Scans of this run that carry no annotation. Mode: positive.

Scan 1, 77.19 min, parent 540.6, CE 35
# dominant (50-100%)
534.7
# trace (0-5%)
540.9 / 522.8 / 326.8

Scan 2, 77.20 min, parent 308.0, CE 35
# dominant (50-100%)
290.2
# major (20-50%)
287.2
# minor (5-20%)
248.9 / 219.9 / 177.0

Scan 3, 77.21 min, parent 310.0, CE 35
# dominant (50-100%)
291.7
# major (20-50%)
269.8 / 245.0

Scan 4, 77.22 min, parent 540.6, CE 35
# dominant (50-100%)
534.6
# trace (0-5%)
540.8 / 522.6

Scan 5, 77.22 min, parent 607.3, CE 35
# dominant (50-100%)
606.9

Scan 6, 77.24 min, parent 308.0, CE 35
# dominant (50-100%)
279.7 / 265.7
# major (20-50%)
289.9
# minor (5-20%)
280.8

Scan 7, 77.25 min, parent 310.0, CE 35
# dominant (50-100%)
268.8
# major (20-50%)
291.3 / 289.7

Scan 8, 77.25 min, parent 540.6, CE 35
# dominant (50-100%)
534.6
# trace (0-5%)
525.3 / 522.8

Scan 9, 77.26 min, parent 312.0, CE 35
# dominant (50-100%)
310.1 / 291.2 / 270.2
# major (20-50%)
294.7 / 283.2 / 276.3
# minor (5-20%)
265.8

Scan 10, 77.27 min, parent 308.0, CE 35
# dominant (50-100%)
290.8 / 289.0
# major (20-50%)
289.7 / 283.7 / 273.0
# minor (5-20%)
287.8

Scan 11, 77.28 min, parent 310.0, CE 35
# dominant (50-100%)
291.7 / 267.8
# major (20-50%)
281.8
# minor (5-20%)
289.3

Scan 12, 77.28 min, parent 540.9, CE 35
# dominant (50-100%)
534.7
# trace (0-5%)
541.0 / 522.7

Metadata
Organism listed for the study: Solanum lycopersicum
Instrument: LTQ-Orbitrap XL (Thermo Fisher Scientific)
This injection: ecotype: Micro-Tom; tissue: fruit; dev stage: stage 3 fruit; cultivar: Micro-Tom; organism: Solanum lycopersicum
Data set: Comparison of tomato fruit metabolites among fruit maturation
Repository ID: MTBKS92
